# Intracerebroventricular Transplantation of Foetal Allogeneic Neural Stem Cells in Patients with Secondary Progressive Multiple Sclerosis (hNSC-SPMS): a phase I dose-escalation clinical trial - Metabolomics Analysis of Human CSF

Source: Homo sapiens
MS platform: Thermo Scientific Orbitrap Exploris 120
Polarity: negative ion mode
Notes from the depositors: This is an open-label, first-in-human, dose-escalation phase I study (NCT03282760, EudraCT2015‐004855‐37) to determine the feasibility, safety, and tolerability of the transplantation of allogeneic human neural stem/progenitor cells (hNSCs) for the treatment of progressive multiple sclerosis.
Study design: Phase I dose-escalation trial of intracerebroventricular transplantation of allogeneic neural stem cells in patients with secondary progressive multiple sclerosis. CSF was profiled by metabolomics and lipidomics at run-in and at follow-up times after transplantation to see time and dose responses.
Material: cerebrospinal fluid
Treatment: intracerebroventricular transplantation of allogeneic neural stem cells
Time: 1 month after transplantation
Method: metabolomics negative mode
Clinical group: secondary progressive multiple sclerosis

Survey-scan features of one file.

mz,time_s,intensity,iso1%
659.028,157,2.1e5,49
93.021,157,1.8e5,-
785.054,157,1.6e5,53
669.299,157,8.2e4,-
573.091,157,1.2e6,48
647.110,157,1.1e6,46
357.014,157,5.8e5,35
600.110,157,3.9e5,43
674.129,157,2.6e5,-
451.040,157,1.4e5,-
450.043,157,1.4e5,-
349.055,157,1.3e5,-
750.130,157,1.1e5,-
723.108,157,9.4e4,-
266.151,157,9.1e4,-
372.065,157,8.5e5,-
373.063,157,6.7e5,-
389.077,157,5.5e5,31
167.020,157,2.8e5,-
807.158,157,1.9e5,-
277.217,157,1.4e5,-
786.110,157,1.0e5,-
316.075,157,8.1e4,-
418.326,157,6.5e4,-
616.105,157,7.5e5,53
861.075,157,4.3e5,73
721.147,157,1.5e5,-
535.099,157,1.3e5,-
357.050,157,1.3e5,-
241.072,157,9.2e4,-
291.200,157,7.4e4,-
391.019,158,5.7e5,-
449.044,158,5.1e5,-
676.108,158,4.9e5,45
595.102,158,4.4e5,52
553.109,158,3.5e5,33
327.233,158,2.3e5,-
581.104,158,1.7e5,52
467.123,158,1.6e5,-
672.046,158,1.3e5,-
671.045,158,1.2e5,-
509.065,158,1.2e5,-
809.045,158,9.1e4,-
826.143,158,7.4e4,82
789.145,158,7.2e5,66
671.268,158,4.7e5,33
809.133,158,4.5e5,-
613.076,158,3.4e5,51
681.296,158,3.2e5,-
752.106,158,2.3e5,-
649.052,158,2.3e5,57
377.004,158,1.9e5,-
171.103,158,1.5e5,-
731.047,158,1.5e5,42
451.023,158,1.3e5,-
787.145,158,7.6e4,-
807.104,158,7.1e4,-
803.107,158,4.8e5,-
136.863,158,4.4e5,-
753.226,158,3.4e5,43
418.344,158,1.4e5,-
372.294,158,1.1e5,-
825.142,158,8.0e4,-
537.114,158,1.5e5,-
450.060,158,1.4e5,-
577.085,158,1.3e5,39
93.021,158,1.2e5,-
569.497,159,2.9e5,-
863.073,159,2.7e5,55
82.954,159,1.7e5,-
321.205,159,1.1e5,-
647.474,159,7.3e4,-
121.016,159,7.0e4,-
647.110,159,1.1e6,55
674.128,159,4.9e5,48
315.058,159,2.8e5,-
657.139,159,1.2e5,-
66.010,159,1.1e5,-
387.275,159,1.1e5,-
819.137,159,9.1e4,60
194.906,159,6.3e4,-
227.015,159,8.5e4,-
657.048,159,7.3e4,-
113.989,159,6.2e4,-
537.132,159,7.7e5,37
752.106,159,2.8e5,-
598.081,159,1.1e5,-
157.087,159,9.3e4,-
135.895,159,8.8e4,-
725.087,160,1.4e6,52
513.088,160,6.1e5,28
375.275,160,5.9e5,-
477.111,160,2.4e5,-
351.231,160,1.7e5,-
509.010,160,1.3e5,-
540.107,160,1.1e5,-
535.413,160,1.1e5,-
463.328,160,1.5e5,-
248.582,160,1.4e5,-
391.289,160,1.2e5,-
266.151,160,9.5e4,-
283.264,160,4.8e5,-
789.034,160,3.6e5,-
753.104,160,3.0e5,67
365.164,160,2.0e5,-
655.069,160,1.9e5,53
454.274,160,1.4e5,-
156.912,160,1.4e5,-
469.292,160,1.4e5,-
377.290,160,1.3e5,-
365.088,160,1.2e5,-
240.077,160,1.0e5,-
374.117,161,1.0e6,25
299.099,161,7.0e5,-
659.027,161,6.7e5,57
315.093,161,6.2e5,-
417.341,161,6.0e5,-
375.114,161,5.9e5,-
281.070,161,5.9e5,-
593.177,161,5.7e5,39
521.137,161,5.3e5,36
275.054,161,5.0e5,-
785.054,161,4.3e5,58
127.001,161,4.0e5,-
216.854,161,3.9e5,-
593.373,161,3.4e5,56
749.077,161,3.3e5,59
88.004,161,3.1e5,-
317.037,161,2.8e5,-
163.040,161,2.8e5,-
348.075,161,2.8e5,-
143.991,161,2.8e5,-
129.056,161,2.7e5,-
119.947,161,2.6e5,-
161.914,161,2.2e5,-
825.113,161,2.0e5,41
172.958,161,1.6e5,-
449.098,161,1.6e5,-
71.014,161,1.4e5,-
156.991,161,1.4e5,-
527.253,161,1.4e5,-
156.001,161,1.3e5,-
94.925,161,1.3e5,-
613.560,161,1.3e5,-
179.056,161,1.1e5,-
187.098,161,1.1e5,-
114.020,161,1.1e5,-
134.047,161,1.0e5,-
112.999,161,1.0e5,-
160.937,161,9.8e4,-
285.083,161,9.2e4,-
327.180,161,7.8e4,-
112.052,161,7.8e4,-
731.067,161,1.0e6,66
227.202,161,8.4e5,22
89.024,161,7.4e5,-
349.073,161,7.3e5,11
221.121,161,4.5e5,-
94.981,161,3.7e5,-
130.957,161,3.2e5,-
103.040,161,2.9e5,-
149.061,161,2.6e5,-
611.383,161,2.5e5,28
167.020,161,2.1e5,-
128.035,161,2.0e5,-
92.928,161,1.8e5,-
121.030,161,1.7e5,-
156.999,161,1.6e5,-
277.051,161,1.5e5,-
112.955,161,1.5e5,-
279.164,161,1.4e5,-
329.288,161,1.4e5,-
89.042,161,1.3e5,-
201.906,161,1.3e5,-
282.070,161,1.2e5,-
383.157,161,1.1e5,-
571.111,161,1.1e5,-
132.954,161,1.1e5,-
551.363,161,1.1e5,-
136.991,161,1.0e5,-
143.071,161,9.8e4,-
131.035,161,9.0e4,-
313.165,161,8.2e4,-
558.500,161,7.6e4,-
618.484,161,6.6e4,-
846.622,161,6.3e4,-
326.188,161,2.5e5,-
391.125,161,1.8e5,-
408.269,161,1.5e5,-
241.217,161,1.2e5,-
179.035,161,1.2e5,-
677.448,161,9.1e4,-
520.394,161,8.6e4,-
574.091,161,8.6e4,-
419.152,161,6.8e4,-
821.117,161,1.3e6,66
857.093,161,1.0e6,68
431.087,161,5.2e5,23
587.106,161,1.9e5,-
884.112,161,1.6e5,-
297.244,161,1.4e5,-
534.354,161,1.2e5,-
535.402,161,1.1e5,-
201.957,161,1.0e5,-
372.065,162,9.1e5,-
300.026,162,8.8e5,-
373.063,162,7.2e5,-
524.112,162,3.3e5,-
431.033,162,2.9e5,-
591.083,162,1.8e5,-
589.086,162,1.8e5,-
449.043,162,1.6e5,-
392.317,162,1.4e5,-
721.146,162,1.1e5,-
647.110,162,1.1e5,50
886.111,162,9.4e4,-
284.268,162,8.3e4,-
301.023,162,5.9e5,-
65.015,162,5.8e5,-
389.076,162,4.6e5,28
463.059,162,3.0e5,-
275.036,162,7.9e4,-
790.036,162,5.6e5,72
248.080,162,4.1e5,-
595.102,162,3.2e5,35
649.089,162,2.5e5,-
581.050,162,2.1e5,-
651.086,162,1.5e5,-
717.105,162,9.6e5,55
789.035,162,6.8e5,-
136.863,162,3.7e5,-
522.083,162,3.6e5,-
753.103,162,1.3e5,-
377.299,163,7.4e4,-
519.104,163,1.3e6,42
391.315,163,8.4e5,-
645.130,163,4.1e5,-
535.413,163,8.2e4,-
951.125,163,3.5e5,-
609.154,163,2.6e5,-
954.123,163,2.0e5,53
340.203,163,1.1e5,-
256.846,163,1.0e5,-
838.187,163,9.7e4,-
611.151,163,8.9e4,-
790.144,163,8.1e4,-
112.015,163,6.6e4,-
222.125,163,6.4e4,-
351.231,164,4.5e5,-
361.259,164,2.6e5,-
331.159,164,1.5e5,-
441.280,164,1.4e5,-
353.228,164,1.2e5,-
149.061,164,8.0e4,-
833.189,164,1.3e6,71
896.183,164,1.3e6,72
463.328,164,7.2e5,26
309.205,164,5.4e5,22
323.190,164,4.5e5,-
439.283,164,4.4e5,-
635.474,164,4.0e5,45
701.594,164,3.1e5,53
875.160,164,3.1e5,38
646.131,164,2.4e5,-
303.233,164,2.4e5,-
449.312,164,1.8e5,-
522.101,164,1.2e5,-
317.107,164,8.9e4,-
372.294,164,8.1e4,-
295.189,164,7.7e4,-
198.932,164,6.9e4,-
785.054,164,2.8e5,74
837.186,164,2.6e5,-
685.115,164,1.4e5,61
160.911,164,6.9e4,-
727.108,164,6.4e4,-
952.125,164,3.2e5,94
387.097,164,1.4e5,-
672.149,164,1.4e5,-
874.161,165,5.7e5,-
505.051,165,1.3e5,-
92.022,165,1.3e5,-
657.102,165,1.2e5,-
138.860,165,1.1e5,-
610.154,165,1.1e5,-
807.157,165,8.1e4,-
151.006,165,7.5e4,-
224.804,165,7.4e4,-
126.936,165,7.3e4,-
158.871,165,6.4e4,-
372.065,165,1.1e6,10
373.063,165,7.8e5,15
725.087,165,3.3e5,59
599.060,165,3.0e5,55
647.128,165,2.4e5,45
729.086,165,1.3e5,-
919.058,165,1.1e5,-
285.083,165,7.5e4,-
225.062,165,4.2e5,-
167.020,165,1.8e5,-
613.076,165,1.4e5,-
797.126,165,1.3e5,75
614.076,165,9.9e4,-
825.144,165,8.6e4,-
673.150,165,8.3e4,-
302.023,165,6.6e4,-
149.010,165,1.2e6,-
561.053,165,6.5e5,-
298.046,165,6.3e5,-
299.044,165,5.3e5,-
660.076,165,2.9e5,52
241.039,165,1.8e5,-
639.019,165,1.8e5,-
564.089,165,1.7e5,-
173.025,165,8.7e4,-
932.132,165,8.6e4,-
509.261,165,7.9e4,-
878.216,166,5.4e5,83
881.083,166,2.7e5,78
917.060,166,1.8e5,41
321.063,166,1.2e5,-
300.044,166,1.0e5,-
118.016,166,9.7e4,-
817.157,166,8.9e4,-
669.298,166,8.0e4,-
595.102,166,1.2e6,41
302.985,166,8.2e5,-
451.057,166,6.2e5,-
435.046,166,5.6e5,-
655.050,166,5.1e5,-
529.067,166,4.1e5,-
656.050,166,4.0e5,-
891.231,166,2.2e5,82
819.137,166,2.2e5,-
243.053,166,1.8e5,-
150.009,166,1.8e5,-
579.125,166,1.4e5,-
136.892,166,3.9e5,-
657.048,166,2.8e5,-
160.937,166,8.4e4,-
174.887,167,1.1e5,-
134.895,167,1.2e6,-
449.044,167,1.1e6,34
465.119,167,1.0e6,-
551.148,167,7.3e5,42
603.140,167,3.4e5,-
119.947,167,1.8e5,-
543.119,167,1.3e6,37
683.172,168,9.3e5,50
550.127,168,8.8e5,-
528.106,168,8.5e5,-
579.052,168,4.9e5,-
275.054,168,3.6e5,-
449.098,168,3.2e5,-
536.380,168,2.2e5,-
511.115,168,9.0e5,-
661.490,168,6.9e5,-
583.513,168,6.0e5,-
446.084,168,4.9e5,-
565.164,168,4.4e5,-
582.118,168,3.9e5,-
447.081,168,2.9e5,-
431.087,168,2.7e5,-
727.610,168,6.2e5,-
335.220,168,5.3e5,-
879.214,169,4.5e5,-
677.550,169,3.7e5,-
373.117,169,2.5e5,-
333.138,169,2.4e5,-
166.994,169,2.3e5,-
372.120,169,2.3e5,-
372.276,169,1.1e6,24
314.082,169,9.2e5,-
255.233,169,8.9e5,-
877.215,169,7.4e5,-
239.077,169,6.4e5,-
731.067,169,4.9e5,71
613.541,169,3.9e5,-
473.385,169,3.7e5,-
589.336,169,3.4e5,-
599.060,169,3.0e5,49
617.482,169,2.6e5,-
449.258,169,2.5e5,-
92.022,169,2.4e5,-
227.202,169,2.0e5,-
611.329,169,1.9e5,-
129.056,169,1.7e5,-
66.010,169,1.4e5,-
748.134,169,1.1e5,-
923.399,169,3.7e5,40
817.157,169,1.6e5,-
557.479,169,1.3e5,-
283.264,169,3.3e5,-
172.958,169,1.7e5,-
702.597,169,1.5e5,-
750.077,169,1.5e5,-
357.104,169,1.3e5,-
659.027,170,1.3e6,52
785.054,170,6.5e5,70
897.206,170,4.8e5,44
